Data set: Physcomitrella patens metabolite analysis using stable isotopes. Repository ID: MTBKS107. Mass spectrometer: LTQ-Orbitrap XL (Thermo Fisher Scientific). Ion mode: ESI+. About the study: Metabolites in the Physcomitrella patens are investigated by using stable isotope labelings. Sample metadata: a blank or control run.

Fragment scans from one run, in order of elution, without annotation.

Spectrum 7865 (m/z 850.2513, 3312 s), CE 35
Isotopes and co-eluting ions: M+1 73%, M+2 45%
DOMINANT (over 70%)	355.1355
MAJOR (30 to 70%)	281.1446 502.9776 814.6730
MINOR (10 to 30%)	267.0719 341.1554 371.1357 429.0353 444.8006 519.0761 576.5103 813.8095 831.9438 833.3391

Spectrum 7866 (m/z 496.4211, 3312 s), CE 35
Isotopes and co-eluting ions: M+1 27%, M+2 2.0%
DOMINANT (over 70%)	283.2470 479.0894
MINOR (10 to 30%)	478.4836
TRACE (up to 10%)	451.4008

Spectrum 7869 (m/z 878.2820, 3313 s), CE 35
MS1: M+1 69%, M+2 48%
DOMINANT (over 70%)	355.1730
MAJOR (30 to 70%)	281.2214 370.8970 444.9587 814.6028
MINOR (10 to 30%)	267.1129 429.0339 503.2121 576.6063 577.6118 578.5180 803.5515 859.5143 860.7571

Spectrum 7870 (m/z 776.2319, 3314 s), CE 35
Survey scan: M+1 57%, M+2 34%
DOMINANT (over 70%)	281.0676 502.9463 740.3135
MAJOR (30 to 70%)	296.9605 355.0531 371.0170 428.9622 445.0536
MINOR (10 to 30%)	341.1208 518.7149 757.3856 758.2683 759.6071
TRACE (up to 10%)	267.1853

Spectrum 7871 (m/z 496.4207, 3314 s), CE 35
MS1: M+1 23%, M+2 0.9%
DOMINANT (over 70%)	283.1823 479.0406
TRACE (up to 10%)	451.2090

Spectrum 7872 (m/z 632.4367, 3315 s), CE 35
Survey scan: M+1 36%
DOMINANT (over 70%)	614.9052
MAJOR (30 to 70%)	359.2042 469.3282
MINOR (10 to 30%)	341.2250 441.3245 596.6497 597.3779
TRACE (up to 10%)	213.1689 486.8314 587.3875 595.3908 613.6257 614.2734

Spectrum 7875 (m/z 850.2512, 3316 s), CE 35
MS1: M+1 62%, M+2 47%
DOMINANT (over 70%)	355.1412
MAJOR (30 to 70%)	281.0883 814.0459 814.7740
MINOR (10 to 30%)	341.1351 370.8289 429.0773 444.9352 502.9117 576.3207
TRACE (up to 10%)	267.0314 518.9613 595.2515 832.9471

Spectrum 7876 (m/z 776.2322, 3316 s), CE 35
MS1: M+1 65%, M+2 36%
DOMINANT (over 70%)	281.1111 503.0037 740.4304
MAJOR (30 to 70%)	370.9953 429.0202
MINOR (10 to 30%)	267.0468 297.0433 341.0859 355.0313 445.1118 518.7570 757.4743 758.4028 759.4666

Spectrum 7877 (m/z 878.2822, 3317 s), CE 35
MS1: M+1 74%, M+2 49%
DOMINANT (over 70%)	355.1459
MAJOR (30 to 70%)	281.1934 814.4272
MINOR (10 to 30%)	267.1660 325.0634 340.9309 371.0549 429.0711 444.4205 445.1276 502.9583 578.6024 859.5865
TRACE (up to 10%)	632.2827

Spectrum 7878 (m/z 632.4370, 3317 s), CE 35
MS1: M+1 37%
DOMINANT (over 70%)	614.8415
MAJOR (30 to 70%)	359.1965 469.3524 597.3538
MINOR (10 to 30%)	341.1752 441.3564 596.3857
TRACE (up to 10%)	213.1621 231.2051 486.2365 487.0304 569.5372 587.1979 613.8324

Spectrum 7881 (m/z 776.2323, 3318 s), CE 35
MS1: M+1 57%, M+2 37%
DOMINANT (over 70%)	281.1422 503.0202 740.5812
MAJOR (30 to 70%)	355.1483 371.1736 429.0166 444.9383 502.3463 757.6339
MINOR (10 to 30%)	267.2275 297.0186 325.2178 341.1047 519.0017

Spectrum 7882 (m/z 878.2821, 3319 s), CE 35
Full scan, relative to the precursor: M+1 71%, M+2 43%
DOMINANT (over 70%)	355.0992
MAJOR (30 to 70%)	444.9753 814.0635
MINOR (10 to 30%)	267.0527 281.0905 341.1555 371.0648 429.1270 502.8255 519.0398 814.8329 841.7181 859.7943 860.7441

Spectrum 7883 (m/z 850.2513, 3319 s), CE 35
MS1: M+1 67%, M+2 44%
DOMINANT (over 70%)	355.1130 814.3427
MAJOR (30 to 70%)	281.1492 444.8074
MINOR (10 to 30%)	267.1768 341.1092 371.0405 428.9799 502.9448 813.5010 833.3563
TRACE (up to 10%)	251.1312 265.1245 325.1877

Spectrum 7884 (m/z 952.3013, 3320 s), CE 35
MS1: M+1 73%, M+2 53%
DOMINANT (over 70%)	429.0865
MAJOR (30 to 70%)	341.1183 355.0519 444.9120
MINOR (10 to 30%)	325.0743 370.8794 877.0261 888.3884 934.4938
TRACE (up to 10%)	465.4675 503.0396 795.3150 870.1347 887.6830

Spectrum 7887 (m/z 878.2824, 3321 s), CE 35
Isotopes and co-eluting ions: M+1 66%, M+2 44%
DOMINANT (over 70%)	355.0873
MAJOR (30 to 70%)	371.0392 814.1378
MINOR (10 to 30%)	266.9410 281.1518 341.0455 429.0707 444.7292 502.8936 603.5620 814.8626 832.4742 859.4960
TRACE (up to 10%)	831.5793

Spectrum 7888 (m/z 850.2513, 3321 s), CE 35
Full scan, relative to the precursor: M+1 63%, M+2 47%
DOMINANT (over 70%)	355.0801 814.3301
MINOR (10 to 30%)	267.0522 281.1657 341.0342 371.2425 429.0309 444.9570 503.0925 576.5989 831.7297 833.6316
TRACE (up to 10%)	813.0475 832.8944

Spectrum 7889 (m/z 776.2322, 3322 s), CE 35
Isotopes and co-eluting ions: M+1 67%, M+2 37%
DOMINANT (over 70%)	281.1637 429.0840 502.9230 740.4232
MAJOR (30 to 70%)	355.1250 370.9983
MINOR (10 to 30%)	266.9523 341.0526 445.0101 518.8821 757.4294 758.2606 759.3911
TRACE (up to 10%)	296.8395

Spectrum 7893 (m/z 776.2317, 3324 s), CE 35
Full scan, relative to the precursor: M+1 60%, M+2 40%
DOMINANT (over 70%)	281.0834 429.1102 503.0518 740.4805
MAJOR (30 to 70%)	371.0975 445.0034
MINOR (10 to 30%)	297.1495 341.1289 355.1744 502.4443 518.9356 739.5909 757.6931 759.4038

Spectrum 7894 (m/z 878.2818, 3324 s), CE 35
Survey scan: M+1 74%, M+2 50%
DOMINANT (over 70%)	355.0408
MAJOR (30 to 70%)	371.1460 445.0089
MINOR (10 to 30%)	250.9201 267.1350 281.0793 341.1412 429.1733 502.8851 578.5728 814.4473 859.3741 860.7933
TRACE (up to 10%)	577.4360

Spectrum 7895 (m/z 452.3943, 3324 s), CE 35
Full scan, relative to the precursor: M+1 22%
DOMINANT (over 70%)	435.0631
MINOR (10 to 30%)	239.1274
TRACE (up to 10%)	388.9742 407.1533

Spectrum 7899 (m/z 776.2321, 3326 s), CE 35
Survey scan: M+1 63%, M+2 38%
DOMINANT (over 70%)	281.0842 502.9993 740.7875
MAJOR (30 to 70%)	355.0818 371.0069 429.0714 444.9864 740.0331
MINOR (10 to 30%)	267.1140 297.0875 341.1107 518.7531 757.5923 758.8580

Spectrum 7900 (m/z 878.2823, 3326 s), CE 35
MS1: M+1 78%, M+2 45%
DOMINANT (over 70%)	355.1335
MAJOR (30 to 70%)	281.0744 429.1547 814.5930
MINOR (10 to 30%)	267.1390 341.0918 371.0302 444.9465 503.1859 518.9305 578.6486 813.7664 859.6528 860.8906

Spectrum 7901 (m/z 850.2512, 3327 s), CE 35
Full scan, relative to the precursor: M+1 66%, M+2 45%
DOMINANT (over 70%)	355.1352
MAJOR (30 to 70%)	281.0740 371.0555 428.9749 502.7825 814.1447 814.8194
MINOR (10 to 30%)	265.1277 267.1099 325.0365 340.9576 445.1467 831.6003 833.4893

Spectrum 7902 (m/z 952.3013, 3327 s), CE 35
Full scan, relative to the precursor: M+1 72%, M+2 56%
DOMINANT (over 70%)	355.1676 429.0529
MAJOR (30 to 70%)	281.1944 325.0909 341.2147 370.9445 444.9515 888.5606 933.5721
MINOR (10 to 30%)	358.8269 621.2833 787.8477 803.3311 877.2836

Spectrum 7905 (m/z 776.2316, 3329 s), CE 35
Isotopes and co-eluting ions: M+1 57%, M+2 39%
DOMINANT (over 70%)	502.8939 740.6216
MAJOR (30 to 70%)	281.1927 355.1754 370.9783 429.1233 444.9042 518.8132
MINOR (10 to 30%)	267.0607 296.9425 341.1246 739.7675 757.5782
TRACE (up to 10%)	713.1609

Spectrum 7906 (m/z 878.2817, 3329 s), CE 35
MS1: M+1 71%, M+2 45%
DOMINANT (over 70%)	355.1434
MAJOR (30 to 70%)	281.1165 371.0519 445.0071 502.8760 814.3558
MINOR (10 to 30%)	248.9623 341.0073 429.0656 578.6072 796.5004 859.3604 860.2249 860.9169

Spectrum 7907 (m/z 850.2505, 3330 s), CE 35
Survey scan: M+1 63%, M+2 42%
DOMINANT (over 70%)	355.0632 814.6412
MAJOR (30 to 70%)	281.2239
MINOR (10 to 30%)	267.0472 341.2079 370.9811 429.0614 444.9924 503.0224 576.4670 813.7755 832.9079
TRACE (up to 10%)	786.0645 833.7005

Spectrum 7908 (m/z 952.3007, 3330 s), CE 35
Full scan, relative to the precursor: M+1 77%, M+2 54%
DOMINANT (over 70%)	429.0373
MAJOR (30 to 70%)	341.0983 355.0871
MINOR (10 to 30%)	325.2556 371.0838 444.9049 533.5189 609.7875 709.4812 887.9249 888.7498 933.6793
TRACE (up to 10%)	281.0224 358.8098

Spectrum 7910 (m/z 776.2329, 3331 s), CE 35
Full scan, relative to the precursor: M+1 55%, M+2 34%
DOMINANT (over 70%)	502.8997 740.5657
MAJOR (30 to 70%)	281.1116 355.1290 371.0002 428.9832 444.8987
MINOR (10 to 30%)	267.0736 296.9409 341.0620 518.9788 739.7919
TRACE (up to 10%)	249.0701 265.1608

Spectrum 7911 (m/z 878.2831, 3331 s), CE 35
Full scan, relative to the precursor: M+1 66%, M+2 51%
DOMINANT (over 70%)	355.1898
MAJOR (30 to 70%)	281.1895 813.9564 814.7604
MINOR (10 to 30%)	267.1737 341.1110 371.0202 429.0743 444.9835 503.0135 577.0117 577.8181 860.1407 860.8623

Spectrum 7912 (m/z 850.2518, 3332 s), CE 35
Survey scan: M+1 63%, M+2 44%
DOMINANT (over 70%)	355.0826 814.6448
MAJOR (30 to 70%)	281.1721 444.9302 502.8569
MINOR (10 to 30%)	267.2564 340.9689 371.0412 429.0866 576.7904 595.0643 806.2279 813.9946 831.4822

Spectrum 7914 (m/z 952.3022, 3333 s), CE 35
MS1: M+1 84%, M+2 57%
DOMINANT (over 70%)	355.0641 429.0229
MAJOR (30 to 70%)	341.1477 887.7070
MINOR (10 to 30%)	281.1729 297.1183 324.9490 371.0267 445.1720 502.9714 519.0785 748.7943 888.4393 935.3061

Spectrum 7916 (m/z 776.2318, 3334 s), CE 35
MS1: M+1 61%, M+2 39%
DOMINANT (over 70%)	502.8306 740.5671
MAJOR (30 to 70%)	281.0690 370.9642 429.0475
MINOR (10 to 30%)	266.9564 296.9845 341.1202 355.0902 445.0728 518.8303 739.5999
TRACE (up to 10%)	388.7693 758.4174

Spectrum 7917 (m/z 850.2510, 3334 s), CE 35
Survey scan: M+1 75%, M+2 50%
DOMINANT (over 70%)	355.1529
MAJOR (30 to 70%)	281.1347 814.0753 814.9058
MINOR (10 to 30%)	267.1553 297.1342 341.0894 370.8502 444.8627 502.9059 576.9680 595.4099 768.3260 832.5524

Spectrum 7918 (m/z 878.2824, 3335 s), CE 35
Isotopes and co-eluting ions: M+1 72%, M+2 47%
DOMINANT (over 70%)	355.1062
MAJOR (30 to 70%)	281.2022 371.1299 814.3384
MINOR (10 to 30%)	265.1044 266.9677 341.0924 445.2249 502.7275 572.5305 576.6068 578.4622 818.0654 859.5396

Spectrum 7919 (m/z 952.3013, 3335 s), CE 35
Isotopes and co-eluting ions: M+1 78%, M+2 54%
DOMINANT (over 70%)	429.1326
MAJOR (30 to 70%)	341.1748 355.1811 370.9948
MINOR (10 to 30%)	281.1074 325.1886 444.8389 502.9388 705.0015 793.6904 833.4770 877.4891 887.9092 888.5566

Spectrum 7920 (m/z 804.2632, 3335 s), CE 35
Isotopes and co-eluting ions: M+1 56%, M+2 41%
DOMINANT (over 70%)	281.1498 502.8539
MAJOR (30 to 70%)	341.0899 355.1103 371.0094 429.0773 740.5364
MINOR (10 to 30%)	267.1750 445.0588 518.8367 741.4070 785.2886 786.4335 787.1658

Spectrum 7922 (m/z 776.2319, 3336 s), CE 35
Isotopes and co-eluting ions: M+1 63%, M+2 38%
DOMINANT (over 70%)	502.9187 740.5322
MAJOR (30 to 70%)	281.1230 370.9224 429.0103 444.9526
MINOR (10 to 30%)	267.0808 296.9628 341.1278 355.0468 518.9073 739.6876
TRACE (up to 10%)	504.0015 741.7520

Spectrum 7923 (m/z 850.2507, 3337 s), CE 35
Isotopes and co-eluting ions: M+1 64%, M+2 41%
DOMINANT (over 70%)	355.1381
MAJOR (30 to 70%)	814.0397 814.7730
MINOR (10 to 30%)	267.0728 281.1319 296.9388 341.0658 371.0364 429.1791 444.9837 502.8792 576.7900 595.2516 831.6002

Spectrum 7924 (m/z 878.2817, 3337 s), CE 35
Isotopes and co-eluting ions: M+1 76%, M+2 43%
DOMINANT (over 70%)	355.0508
MAJOR (30 to 70%)	814.2382
MINOR (10 to 30%)	266.9057 281.1756 341.0966 370.9753 429.1461 444.9025 502.7920 577.9011 604.3890 860.4493
TRACE (up to 10%)	515.4794 817.7401

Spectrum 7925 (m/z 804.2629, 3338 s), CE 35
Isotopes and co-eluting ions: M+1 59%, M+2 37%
DOMINANT (over 70%)	281.1047
MAJOR (30 to 70%)	371.0012 429.1041 444.9675 502.8625 740.8553 785.6480
MINOR (10 to 30%)	267.0819 297.1067 341.0409 355.1001 518.8817 740.1319 757.5298

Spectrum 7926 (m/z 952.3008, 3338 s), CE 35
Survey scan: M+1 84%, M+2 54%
DOMINANT (over 70%)	355.2458 428.9760
MAJOR (30 to 70%)	341.0949 370.9755
MINOR (10 to 30%)	281.2647 325.1548 444.9593 664.7271 836.5026 888.2640 889.2519 906.3285 933.7881 934.8932

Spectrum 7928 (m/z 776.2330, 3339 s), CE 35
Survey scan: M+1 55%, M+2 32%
DOMINANT (over 70%)	502.8717 740.4587
MAJOR (30 to 70%)	281.1339 370.9631 429.0223 444.9442
MINOR (10 to 30%)	267.0973 297.0256 341.0806 355.0716 518.8285
TRACE (up to 10%)	265.1271 757.6127 758.4911

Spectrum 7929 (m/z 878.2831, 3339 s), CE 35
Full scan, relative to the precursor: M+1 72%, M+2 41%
DOMINANT (over 70%)	355.2139
MAJOR (30 to 70%)	267.1015 281.1725 371.0080 502.8987
MINOR (10 to 30%)	297.0173 341.1343 429.0605 518.9928 578.6387 814.3619 814.9883 859.4578 860.5936

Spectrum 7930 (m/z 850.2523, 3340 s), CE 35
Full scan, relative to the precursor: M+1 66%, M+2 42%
DOMINANT (over 70%)	355.1082 814.4499
MAJOR (30 to 70%)	444.9554
MINOR (10 to 30%)	267.1028 281.1707 341.0469 371.0131 429.0323 502.8411 576.5902 831.6464 833.4294
TRACE (up to 10%)	550.6036 595.2311

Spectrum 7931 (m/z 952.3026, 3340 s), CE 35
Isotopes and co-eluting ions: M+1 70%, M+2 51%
DOMINANT (over 70%)	355.1218 429.0912 888.3659
MAJOR (30 to 70%)	341.0852 370.8784 444.8851 933.6919
MINOR (10 to 30%)	502.9979 625.1766 693.3856 719.4860 771.3647 851.3221 877.8071

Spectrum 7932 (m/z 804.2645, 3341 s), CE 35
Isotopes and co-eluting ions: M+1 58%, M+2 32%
DOMINANT (over 70%)	281.1709 429.0898 502.9189
MAJOR (30 to 70%)	340.9764 355.1259 371.2283 445.1125 740.5601 785.7239
MINOR (10 to 30%)	267.0722 440.2311 518.8702 739.3835 744.6990

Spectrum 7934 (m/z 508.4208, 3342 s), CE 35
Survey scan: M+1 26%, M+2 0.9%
DOMINANT (over 70%)	434.1997
MINOR (10 to 30%)	151.0281 346.8125 435.2964 489.4134
TRACE (up to 10%)	193.0790 329.1568 392.3328 445.2556 447.5288 462.3427 463.3214 490.3260 491.3875

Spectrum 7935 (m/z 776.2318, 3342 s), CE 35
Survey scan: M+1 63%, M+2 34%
DOMINANT (over 70%)	281.1684 503.0917
MAJOR (30 to 70%)	355.0380 371.0332 429.0012 445.0420 502.4507 739.9116 740.6751 757.8015
MINOR (10 to 30%)	267.1782 297.0898 341.2361 715.6756

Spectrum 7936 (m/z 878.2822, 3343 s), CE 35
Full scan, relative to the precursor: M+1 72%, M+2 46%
DOMINANT (over 70%)	355.1577
MAJOR (30 to 70%)	267.1465 281.1966 370.9241
MINOR (10 to 30%)	251.1356 325.0309 340.9247 444.9357 502.8569 518.8611 813.9120 814.5616 859.7238 860.9249

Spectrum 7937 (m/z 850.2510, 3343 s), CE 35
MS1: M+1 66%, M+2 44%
DOMINANT (over 70%)	355.0202
MAJOR (30 to 70%)	814.2101
MINOR (10 to 30%)	267.0752 281.1030 370.9916 429.0485 444.9102 502.8546 814.8926 831.4614 833.4604
TRACE (up to 10%)	325.1776 341.1314 518.8893

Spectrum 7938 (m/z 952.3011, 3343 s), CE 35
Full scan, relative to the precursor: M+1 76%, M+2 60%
DOMINANT (over 70%)	428.9503
MAJOR (30 to 70%)	341.0270 355.2145 888.4963
MINOR (10 to 30%)	281.2388 325.1986 371.0530 445.1143 645.6044 678.4328 718.8902 905.4501 933.4509 935.3211

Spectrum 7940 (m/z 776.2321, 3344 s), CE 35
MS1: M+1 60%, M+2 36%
DOMINANT (over 70%)	502.8755 740.4567
MAJOR (30 to 70%)	281.0775 371.0002 428.9956 444.9473
MINOR (10 to 30%)	267.0904 297.0415 341.1244 355.0865 518.7365
TRACE (up to 10%)	388.7267 739.3642 756.7603

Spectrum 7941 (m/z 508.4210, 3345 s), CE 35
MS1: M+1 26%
DOMINANT (over 70%)	434.1737
MINOR (10 to 30%)	151.1540 193.1452
TRACE (up to 10%)	197.0471 328.9237 345.7288 347.0289 392.1798 410.7711 445.3321 462.3246 463.2639 489.6667 490.8214

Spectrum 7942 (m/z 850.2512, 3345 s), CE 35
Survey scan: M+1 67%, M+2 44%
DOMINANT (over 70%)	355.0365 814.5231
MAJOR (30 to 70%)	281.1333 833.0414
MINOR (10 to 30%)	267.1815 325.0380 341.1275 370.9929 428.7092 444.9408 503.0684 576.6218 595.4272 813.6469

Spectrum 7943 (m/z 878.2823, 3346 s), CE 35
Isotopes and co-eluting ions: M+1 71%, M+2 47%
DOMINANT (over 70%)	355.1421
MAJOR (30 to 70%)	445.0600
MINOR (10 to 30%)	267.0546 281.1981 341.1326 370.9792 429.0337 578.4852 803.5005 814.2761 814.9838 834.7321 859.7457 860.7339

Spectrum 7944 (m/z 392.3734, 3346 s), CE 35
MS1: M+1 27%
DOMINANT (over 70%)	151.0369
MINOR (10 to 30%)	346.9056
TRACE (up to 10%)	133.1229 149.1084 195.0853 196.2394 346.1490 374.2113

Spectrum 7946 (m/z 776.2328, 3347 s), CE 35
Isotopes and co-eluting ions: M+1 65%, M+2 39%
DOMINANT (over 70%)	502.8898 740.4581
MAJOR (30 to 70%)	281.1038 371.0429 428.9791 444.9390
MINOR (10 to 30%)	267.1641 296.9344 341.0179 355.1821 518.8665 739.5403
TRACE (up to 10%)	503.9230 758.3995

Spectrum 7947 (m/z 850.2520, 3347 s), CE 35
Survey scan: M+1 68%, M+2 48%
DOMINANT (over 70%)	355.1245
MAJOR (30 to 70%)	814.6479
MINOR (10 to 30%)	267.2468 281.1495 341.0925 370.9907 429.1664 444.9730 502.8575 813.7390 815.2606 832.7907 833.5466
TRACE (up to 10%)	518.8251

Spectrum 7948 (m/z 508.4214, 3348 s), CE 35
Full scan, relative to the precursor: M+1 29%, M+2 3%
DOMINANT (over 70%)	434.2348
MINOR (10 to 30%)	151.1568 328.8980
TRACE (up to 10%)	193.0085 346.9108 392.1736 410.9795 458.9776 463.2593 471.8048 477.0056 489.3107 490.3729 491.4507

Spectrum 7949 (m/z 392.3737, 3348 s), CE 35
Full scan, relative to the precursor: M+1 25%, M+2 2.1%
DOMINANT (over 70%)	151.1432
MINOR (10 to 30%)	347.0279
TRACE (up to 10%)	133.0990 195.0797 196.1888 329.1329 346.1412 374.2399

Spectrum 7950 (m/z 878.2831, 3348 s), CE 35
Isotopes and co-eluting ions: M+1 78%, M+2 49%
DOMINANT (over 70%)	355.0770
MAJOR (30 to 70%)	281.0450 370.8313 444.7866 814.4648
MINOR (10 to 30%)	267.0824 341.0988 429.0516 502.8276 518.8381 817.5112 819.3015 859.5959 860.5705

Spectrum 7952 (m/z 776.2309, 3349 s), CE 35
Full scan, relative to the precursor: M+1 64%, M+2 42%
DOMINANT (over 70%)	502.9186 740.5355
MAJOR (30 to 70%)	281.0875 370.9874 429.0150 444.9431
MINOR (10 to 30%)	267.1196 296.9845 341.0369 355.1491 518.9856 739.6165
TRACE (up to 10%)	388.7531 758.5211

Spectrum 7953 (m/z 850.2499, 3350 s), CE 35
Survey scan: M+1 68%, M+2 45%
DOMINANT (over 70%)	355.0691
MAJOR (30 to 70%)	428.9919 503.0286 813.9616 814.7617
MINOR (10 to 30%)	267.1495 281.0937 340.9888 371.0389 444.8605 518.9576 833.3938
TRACE (up to 10%)	249.2167 677.3948

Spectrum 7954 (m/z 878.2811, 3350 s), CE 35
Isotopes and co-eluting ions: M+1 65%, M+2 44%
DOMINANT (over 70%)	355.0716
MAJOR (30 to 70%)	370.9711 429.1173 814.4601
MINOR (10 to 30%)	267.2405 281.1252 325.1794 327.1988 445.0646 502.9456 577.0694 610.2034 661.2917 860.4596

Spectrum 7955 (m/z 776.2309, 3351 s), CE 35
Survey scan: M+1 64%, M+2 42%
DOMINANT (over 70%)	504.0745 741.7524
MAJOR (30 to 70%)	281.1599 341.1030 430.0627 445.9162 502.9709 741.1165
MINOR (10 to 30%)	282.1284 370.9691 372.1426 429.1441 758.7451 759.6799

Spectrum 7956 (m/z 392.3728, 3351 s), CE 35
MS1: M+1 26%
DOMINANT (over 70%)	151.0984
MAJOR (30 to 70%)	346.9631
TRACE (up to 10%)	132.9193 149.9436 195.1874 329.0271 346.3499 374.4412 375.2675

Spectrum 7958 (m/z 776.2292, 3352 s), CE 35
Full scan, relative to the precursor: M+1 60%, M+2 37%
DOMINANT (over 70%)	502.8501 740.4676
MAJOR (30 to 70%)	281.1494 370.9738 428.9781 444.9255
MINOR (10 to 30%)	267.0822 297.0242 341.1619 355.0836 518.9478
TRACE (up to 10%)	265.1422 739.5501 758.4464

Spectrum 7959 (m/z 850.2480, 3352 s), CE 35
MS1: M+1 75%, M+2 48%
DOMINANT (over 70%)	355.1181
MAJOR (30 to 70%)	281.2226 444.8226 813.8252 814.6577
MINOR (10 to 30%)	267.0916 325.0780 341.1385 371.1100 428.8404 502.9306 518.6992 833.2241
TRACE (up to 10%)	831.4146

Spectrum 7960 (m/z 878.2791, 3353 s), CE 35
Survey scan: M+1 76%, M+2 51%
DOMINANT (over 70%)	355.0455
MAJOR (30 to 70%)	281.1716 814.3458
MINOR (10 to 30%)	267.0495 341.2372 371.0195 428.8668 444.7525 503.1136 603.4451 815.0345 859.3930
TRACE (up to 10%)	325.1207 502.1931

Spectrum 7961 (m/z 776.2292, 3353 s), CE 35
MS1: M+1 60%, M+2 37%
DOMINANT (over 70%)	741.4542
MAJOR (30 to 70%)	281.1422 430.0212 502.9680 503.9282
MINOR (10 to 30%)	282.0700 355.1701 356.1584 371.1774 372.0170 428.9493 445.9245 740.6391 759.4722

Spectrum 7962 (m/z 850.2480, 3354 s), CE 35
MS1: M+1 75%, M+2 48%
DOMINANT (over 70%)	355.1273 815.5176
MAJOR (30 to 70%)	356.1024 577.4867
MINOR (10 to 30%)	281.1518 282.0677 371.0043 371.9915 429.2026 444.7675 503.9612 551.4730 805.4504 814.4937

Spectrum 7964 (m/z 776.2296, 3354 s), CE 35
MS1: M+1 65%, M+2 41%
DOMINANT (over 70%)	281.1222 502.8976 740.6004
MAJOR (30 to 70%)	355.1107 370.9767 428.9624 444.9285
MINOR (10 to 30%)	267.0963 297.0125 341.0587 518.8334 739.8745
TRACE (up to 10%)	249.1672 265.0627

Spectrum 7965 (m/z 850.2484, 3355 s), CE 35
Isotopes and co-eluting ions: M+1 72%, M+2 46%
DOMINANT (over 70%)	355.0665
MAJOR (30 to 70%)	281.0511 429.0583 814.1338 814.7864 833.3775
MINOR (10 to 30%)	267.0733 341.1518 371.0084 445.0825 502.6652 518.9141 831.5561
TRACE (up to 10%)	803.5090

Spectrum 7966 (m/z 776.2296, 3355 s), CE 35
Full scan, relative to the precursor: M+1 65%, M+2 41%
DOMINANT (over 70%)	281.1478 503.9193 741.0886 741.8386
MAJOR (30 to 70%)	282.2312 341.0615 371.8844 430.1427 502.7576 713.5634
MINOR (10 to 30%)	371.0012 446.0318 733.8064 758.6553

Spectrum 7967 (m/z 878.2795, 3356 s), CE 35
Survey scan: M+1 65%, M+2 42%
DOMINANT (over 70%)	355.0800
MAJOR (30 to 70%)	281.1907 814.2993
MINOR (10 to 30%)	267.0127 325.0993 341.0285 370.9761 429.0799 444.9921 503.0462 665.9885 750.3223 846.5543 859.5731

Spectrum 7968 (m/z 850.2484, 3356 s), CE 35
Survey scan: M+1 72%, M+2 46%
DOMINANT (over 70%)	355.0760 814.9236 815.7996
MAJOR (30 to 70%)	356.2125
MINOR (10 to 30%)	281.1501 371.0881 372.1625 429.1019 502.8015 503.8378 577.6226 803.4268 832.3873 833.4868

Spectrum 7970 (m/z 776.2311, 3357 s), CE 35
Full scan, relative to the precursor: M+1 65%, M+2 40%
DOMINANT (over 70%)	502.8809 740.7294
MAJOR (30 to 70%)	281.0787 371.0314 428.9639 444.9288
MINOR (10 to 30%)	267.0927 296.9866 341.1292 355.1175 518.8473 739.7996
TRACE (up to 10%)	249.1037 504.1336

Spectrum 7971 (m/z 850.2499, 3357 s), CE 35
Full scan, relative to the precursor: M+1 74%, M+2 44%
DOMINANT (over 70%)	355.1251
MAJOR (30 to 70%)	281.1654 814.5301
MINOR (10 to 30%)	267.0455 325.1014 341.1426 370.8335 429.2059 445.0402 502.9119 813.7897 831.6525 832.3729
TRACE (up to 10%)	518.9466

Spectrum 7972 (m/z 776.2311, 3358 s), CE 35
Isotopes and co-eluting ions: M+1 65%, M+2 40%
DOMINANT (over 70%)	741.5217
MAJOR (30 to 70%)	281.0987 371.1312 430.1265 503.9877 740.7671
MINOR (10 to 30%)	355.0149 372.0620 429.1775 444.9363 445.9939 503.2163 758.5704 759.4279

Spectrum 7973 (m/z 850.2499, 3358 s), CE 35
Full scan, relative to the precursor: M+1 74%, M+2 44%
DOMINANT (over 70%)	355.0731 356.1982 815.7370
MAJOR (30 to 70%)	281.1247 814.2927 814.9903
MINOR (10 to 30%)	268.0136 282.1578 341.2729 371.1857 429.4240 445.0388 445.9684 577.6111

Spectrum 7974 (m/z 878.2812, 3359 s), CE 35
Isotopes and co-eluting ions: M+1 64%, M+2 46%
DOMINANT (over 70%)	355.1678
MAJOR (30 to 70%)	814.6354
MINOR (10 to 30%)	281.1824 341.2032 370.9377 428.9881 445.1882 502.9509 813.9407 819.4683 860.7852
TRACE (up to 10%)	325.1501 576.7247 578.5598

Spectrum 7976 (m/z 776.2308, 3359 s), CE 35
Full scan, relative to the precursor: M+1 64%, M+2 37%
DOMINANT (over 70%)	502.8738 740.4814
MAJOR (30 to 70%)	281.0789 370.9467 429.0388 444.9371
MINOR (10 to 30%)	267.0719 297.0461 341.1502 355.0692 518.8296 739.4108
TRACE (up to 10%)	298.6821 388.7028

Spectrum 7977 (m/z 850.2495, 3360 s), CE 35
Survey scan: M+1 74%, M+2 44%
DOMINANT (over 70%)	355.1928
MAJOR (30 to 70%)	814.6452
MINOR (10 to 30%)	267.1475 281.1435 341.1794 371.1215 429.1900 444.9325 502.9395 576.6636 813.9326 831.9725 833.3170
TRACE (up to 10%)	519.0470

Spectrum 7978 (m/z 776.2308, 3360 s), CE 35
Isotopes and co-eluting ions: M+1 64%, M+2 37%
DOMINANT (over 70%)	503.8397 741.6574
MAJOR (30 to 70%)	281.0943 282.0586 429.1529 430.1150 502.9074
MINOR (10 to 30%)	356.1599 371.2463 444.9008 713.3100 740.6031 758.5692 759.7687

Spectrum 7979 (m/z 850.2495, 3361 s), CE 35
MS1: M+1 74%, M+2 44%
DOMINANT (over 70%)	815.2828
MAJOR (30 to 70%)	355.1429 356.0849
MINOR (10 to 30%)	267.1569 281.1076 282.1866 341.1172 371.0196 430.0438 445.9166 504.0468 577.5419 814.2914 816.0729

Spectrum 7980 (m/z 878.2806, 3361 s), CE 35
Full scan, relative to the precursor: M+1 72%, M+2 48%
DOMINANT (over 70%)	355.1332
MAJOR (30 to 70%)	428.9827 445.0344 502.8729
MINOR (10 to 30%)	267.1707 281.1370 325.1547 370.8881 510.6658 576.6492 578.6133 813.8875 814.5903 859.5345

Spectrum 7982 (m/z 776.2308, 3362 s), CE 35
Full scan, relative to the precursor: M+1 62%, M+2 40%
DOMINANT (over 70%)	502.8861 740.5030
MAJOR (30 to 70%)	281.1302 370.9583 429.0066 444.9335
MINOR (10 to 30%)	267.0764 296.9358 341.1300 355.0561 518.7644 739.6144
TRACE (up to 10%)	298.7240 503.9648

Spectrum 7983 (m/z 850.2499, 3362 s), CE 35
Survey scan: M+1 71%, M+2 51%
DOMINANT (over 70%)	355.1339
MAJOR (30 to 70%)	814.7565
MINOR (10 to 30%)	267.0840 281.2169 340.9910 371.0262 429.0765 444.9577 502.9663 576.8723 814.0058 833.2261
TRACE (up to 10%)	791.8561 831.4074

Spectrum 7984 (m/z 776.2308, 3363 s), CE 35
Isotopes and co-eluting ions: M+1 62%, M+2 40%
DOMINANT (over 70%)	281.1658 503.9768 741.5508
MAJOR (30 to 70%)	282.1197 372.0728 429.0156 430.0590 502.8643 740.8424
MINOR (10 to 30%)	356.1622 370.8721 519.3420 758.4969 759.8770

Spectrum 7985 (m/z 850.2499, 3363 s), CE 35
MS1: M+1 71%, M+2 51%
DOMINANT (over 70%)	815.6386
MAJOR (30 to 70%)	281.1023 355.0789 356.0816
MINOR (10 to 30%)	282.2258 372.1307 428.9931 430.1943 444.8509 446.1174 503.0676 814.3002 814.9857 833.4413
